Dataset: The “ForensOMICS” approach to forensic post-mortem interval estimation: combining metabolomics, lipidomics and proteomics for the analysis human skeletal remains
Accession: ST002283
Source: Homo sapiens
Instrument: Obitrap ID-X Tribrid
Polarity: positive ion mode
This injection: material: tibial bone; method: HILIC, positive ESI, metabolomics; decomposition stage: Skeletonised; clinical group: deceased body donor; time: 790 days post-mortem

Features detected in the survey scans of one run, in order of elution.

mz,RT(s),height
173.4595,489,6.7e4
276.8708,489,6.6e4
453.2094,489,1.4e5
409.1834,489,1.2e5
497.2353,489,1.1e5
827.3552,489,9.9e4
268.1052,490,1.1e5
541.2611,490,8.3e4
321.1307,490,7.6e4
188.0702,490,1.7e5
205.0968,490,1.0e5
230.1495,490,8.2e4
280.1052,491,3.3e5
364.1976,492,9.6e4
264.1313,493,7.1e4
368.1695,493,6.8e4
172.1441,493,8.4e4
653.3254,493,8.3e4
356.2289,493,7.8e4
247.1284,494,1.5e5
414.1981,494,1.4e5
327.1769,494,8.8e4
502.1961,494,7.3e4
368.2292,494,6.4e4
436.1806,495,9.0e4
410.2033,495,2.4e5
481.2401,495,2.3e5
203.1386,495,1.6e5
230.1607,495,1.1e5
503.2222,495,8.8e4
455.2612,495,7.1e4
584.3031,495,6.7e4
184.9851,497,1.8e5
410.2510,497,1.0e5
306.8919,497,8.3e4
146.0921,497,7.4e4
143.9587,497,6.9e4
117.1383,497,1.3e5
313.1976,498,3.1e5
141.9583,498,2.6e5
432.2799,498,2.0e5
476.3060,498,1.9e5
388.2542,498,1.7e5
352.1974,498,1.1e5
400.1830,498,1.0e5
601.9402,498,9.4e4
726.5228,498,8.5e4
308.1575,498,8.2e4
328.2325,498,8.2e4
582.2878,498,7.9e4
579.9270,498,7.7e4
584.3390,498,7.7e4
774.3765,498,7.7e4
141.1019,498,7.0e4
335.1707,498,6.7e4
126.0546,499,2.9e5
329.1449,499,2.2e5
114.0910,499,2.2e5
169.0968,499,1.4e5
254.1130,499,1.0e5
208.1052,499,9.7e4
593.2560,499,8.0e4
303.8831,499,7.4e4
301.1976,500,1.9e5
374.2033,500,6.5e4
556.2715,500,7.8e4
216.1338,501,2.8e5
725.5196,501,2.2e5
659.9821,501,2.0e5
704.0082,501,1.7e5
242.1606,501,1.7e5
748.0342,501,1.6e5
520.3320,501,1.5e5
462.2346,501,1.3e5
571.3440,501,1.2e5
627.3087,501,1.2e5
484.2397,501,1.2e5
791.5585,501,1.1e5
770.0474,501,1.0e5
733.5168,501,1.0e5
672.3666,501,9.1e4
423.2238,501,9.1e4
755.5302,501,8.3e4
141.0768,501,8.3e4
511.2501,501,7.6e4
750.3771,501,7.5e4
835.5847,501,7.4e4
767.4082,501,6.7e4
621.3919,501,6.6e4
484.2188,501,6.6e4
548.7269,501,6.4e4
709.9464,501,6.4e4
345.2129,501,1.1e5
406.2193,501,9.3e4
368.2291,501,9.1e4
766.4077,501,8.3e4
238.1157,501,8.1e4
535.2501,501,6.6e4
254.1605,502,3.4e5
202.1545,503,1.5e5
342.2128,503,1.2e5
301.1864,503,1.1e5
186.9804,503,1.0e5
731.4573,503,6.6e4
734.0193,504,9.1e4
126.0545,504,3.3e5
139.9875,504,2.9e5
113.9633,504,1.5e5
463.1909,505,1.9e5
261.1803,505,8.2e4
278.1493,505,6.4e4
703.5069,505,3.0e5
444.2086,505,2.4e5
747.5334,505,2.3e5
117.7251,505,2.2e5
271.1759,505,2.1e5
118.4484,505,2.0e5
400.1825,505,1.5e5
156.0417,505,1.5e5
593.9429,505,1.4e5
579.4258,505,1.3e5
497.2351,505,1.3e5
712.0057,505,1.1e5
814.0754,505,9.7e4
470.2242,505,8.3e4
333.2238,505,6.7e4
176.1389,506,2.2e5
173.4606,506,1.9e5
263.0080,506,1.1e5
295.2261,506,1.0e5
274.1756,506,9.4e4
226.1545,507,1.6e5
667.9802,507,1.0e5
118.4507,508,1.1e5
117.7230,508,8.9e4
200.1138,509,3.4e5
173.4594,509,2.9e5
354.2133,509,1.6e5
216.1450,509,1.6e5
372.2355,509,1.2e5
372.2238,509,1.0e5
513.3867,509,9.3e4
394.3526,509,8.6e4
427.2010,509,7.5e4
376.1958,509,7.1e4
386.2397,509,6.4e4
426.1983,510,1.4e5
398.2397,510,7.1e4
126.0546,511,2.3e5
337.1865,511,1.6e5
512.2462,511,1.2e5
370.1723,511,8.4e4
596.3039,511,7.6e4
534.2278,511,6.8e4
200.1390,512,3.3e5
222.1210,512,7.1e4
384.2356,512,7.1e4
372.2594,512,6.4e4
215.0923,512,6.4e4
601.3338,513,6.9e4
244.1651,513,1.3e5
415.2552,513,9.4e4
443.2611,513,8.0e4
792.0612,513,7.5e4
631.2807,514,2.4e5
560.2434,514,2.3e5
681.4937,514,2.1e5
538.2616,514,2.1e5
609.2985,514,1.9e5
413.2509,514,1.5e5
689.9929,514,9.2e4
412.2555,514,9.0e4
608.3843,514,8.4e4
454.2661,514,8.4e4
335.1686,514,8.1e4
391.1978,514,7.9e4
515.2455,514,7.3e4
523.0008,514,7.1e4
660.4846,514,6.5e4
704.5102,514,6.4e4
173.4603,514,3.3e5
132.0764,514,2.5e5
643.4054,514,8.1e4
605.2650,514,7.7e4
284.0985,514,7.6e4
504.2814,514,7.3e4
306.0804,514,7.2e4
152.0564,514,7.1e4
860.6654,514,6.6e4
583.2830,515,1.1e5
270.1557,515,7.6e4
162.1197,516,9.3e4
162.1034,516,8.9e4
215.1386,516,1.6e5
285.1917,516,1.1e5
313.1977,516,1.0e5
130.0860,516,7.9e4
272.1237,516,7.6e4
428.2502,517,1.0e5
557.3285,517,8.8e4
162.0860,517,7.1e4
303.8832,517,6.6e4
163.1092,517,7.8e4
126.0547,518,3.0e5
173.4593,518,2.9e5
441.2093,518,8.2e4
313.1866,519,2.5e5
537.2663,519,1.2e5
287.1821,519,7.7e4
342.2133,519,2.8e5
364.1956,519,1.7e5
229.1542,519,1.2e5
301.1865,519,1.0e5
143.1176,519,9.5e4
510.3030,519,8.6e4
329.2290,519,8.2e4
511.2864,519,7.6e4
584.3395,519,7.5e4
293.1579,519,7.4e4
430.2293,519,7.4e4
111.0914,519,7.3e4
440.2138,519,6.7e4
725.5198,520,1.6e5
271.1760,520,1.5e5
717.3195,520,1.5e5
125.9859,520,1.0e5
407.1536,520,1.0e5
525.3026,520,9.8e4
541.2609,520,8.4e4
753.4711,520,6.8e4
277.1270,520,6.9e4
274.1756,521,9.4e4
481.2877,521,6.4e4
338.1429,521,1.5e5
316.1610,521,1.3e5
414.2343,521,7.4e4
308.0710,522,1.4e5
100.0754,522,9.3e4
529.2395,522,9.1e4
270.1078,522,8.9e4
328.1496,522,7.8e4
383.2289,523,2.9e5
288.1184,523,2.4e5
264.1072,523,2.2e5
286.0891,523,2.1e5
117.1020,523,1.7e5
216.1338,523,1.3e5
276.1072,523,1.2e5
310.1003,523,1.1e5
464.2496,523,1.1e5
159.1125,523,1.1e5
357.2129,523,1.1e5
358.2188,523,9.7e4
113.1070,523,8.4e4
238.1158,523,8.1e4
457.2764,523,7.1e4
115.0863,523,6.6e4
328.1971,523,1.8e5
350.1795,523,1.4e5
217.0814,523,1.0e5
320.1710,524,2.4e5
239.0633,524,1.5e5
261.0452,524,1.1e5
144.1016,524,1.8e5
538.2609,524,1.0e5
188.1390,525,9.1e4
356.2288,526,2.0e5
384.2348,526,1.2e5
501.3023,526,1.1e5
499.2870,526,9.6e4
639.3081,526,9.4e4
661.2905,526,9.1e4
469.2762,526,8.1e4
470.2719,526,7.4e4
138.0547,527,2.5e5
442.2767,527,7.3e4
378.2112,527,6.9e4
425.2504,527,1.9e5
422.1643,527,1.9e5
400.1824,527,1.7e5
465.2444,527,7.6e4
175.1186,528,1.3e5
526.3081,528,9.3e4
126.0547,528,2.3e5
313.1976,528,1.4e5
447.2322,529,2.2e5
260.1599,529,1.9e5
387.2237,529,1.4e5
521.2704,529,1.1e5
313.1864,529,9.7e4
361.1841,529,9.2e4
814.3705,529,8.4e4
285.1915,529,7.2e4
668.3816,529,6.8e4
304.1319,530,1.5e5
338.1794,530,1.1e5
316.1973,530,1.1e5
259.1760,530,1.0e5
215.1386,530,9.1e4
472.2758,530,7.8e4
281.1579,530,7.0e4
126.0547,531,2.6e5
228.1451,532,2.4e5
223.1073,532,2.8e5
358.2194,532,1.0e5
384.2242,532,8.7e4
421.2169,532,8.4e4
429.2563,532,8.3e4
399.2351,532,7.1e4
267.1424,533,1.2e5
373.2196,533,1.1e5
157.0969,533,6.6e4
281.9040,534,1.6e5
288.9214,534,9.2e4
349.8917,534,8.9e4
488.8717,534,7.7e4
596.3401,534,7.1e4
417.8792,535,1.2e5
553.8531,535,1.2e5
621.8403,535,1.0e5
402.2344,535,7.0e4
420.8848,535,6.6e4
624.8461,535,6.5e4
407.2036,535,7.2e4
608.8758,536,7.0e4
131.0811,537,3.3e5
736.8558,537,3.2e5
173.4583,537,2.7e5
941.3192,537,2.0e5
839.3378,537,1.8e5
771.3508,537,1.7e5
261.1303,537,7.4e4
132.1016,537,7.0e4
907.3254,537,2.5e5
376.1957,537,1.4e5
205.0692,537,9.7e4
226.1658,537,8.5e4
737.3576,537,7.1e4
349.1831,537,6.9e4
477.2428,538,3.0e5
489.2428,538,2.4e5
287.1821,538,1.8e5
975.3131,538,1.5e5
518.2692,538,1.5e5
167.0787,538,1.3e5
805.3446,538,1.3e5
324.1637,538,1.2e5
447.2323,538,1.2e5
435.2323,538,1.2e5
489.2064,538,1.1e5
359.2398,538,1.0e5
280.1264,538,9.4e4
305.1567,538,8.0e4
393.2097,538,7.3e4
465.2464,538,7.2e4
173.0781,538,6.7e4
212.1003,538,6.3e4
873.3315,538,1.9e5
217.1044,538,1.1e5
357.1533,538,9.5e4
253.1266,539,1.9e5
161.1030,539,1.0e5
432.9179,539,9.1e4
350.1797,540,3.3e5
173.4604,541,2.4e5
757.8147,541,7.4e4
224.1390,541,6.9e4
118.0860,542,3.5e5
314.1341,542,2.3e5
440.2501,542,1.9e5
343.1974,542,1.6e5
313.1978,542,1.3e5
336.1160,542,1.1e5
216.9223,542,9.6e4
328.1972,542,8.5e4
294.1424,542,6.9e4
601.3061,543,8.6e4
463.2277,543,6.3e4
272.1600,544,2.3e5
269.1716,544,9.0e4
291.1423,544,7.3e4
126.0547,544,2.3e5
463.1911,544,1.9e5
401.1853,544,1.3e5
189.1231,544,1.1e5
279.1423,544,1.0e5
441.2089,544,9.4e4
399.2350,544,8.3e4
511.2866,544,7.0e4
299.2186,545,1.4e5
333.1528,545,1.2e5
257.1604,545,1.0e5
519.2550,545,9.2e4
517.2736,545,7.3e4
369.2248,545,7.1e4
541.3085,545,6.4e4
323.1685,545,3.2e5
301.1866,545,1.9e5
141.0656,545,1.6e5
589.3065,545,1.5e5
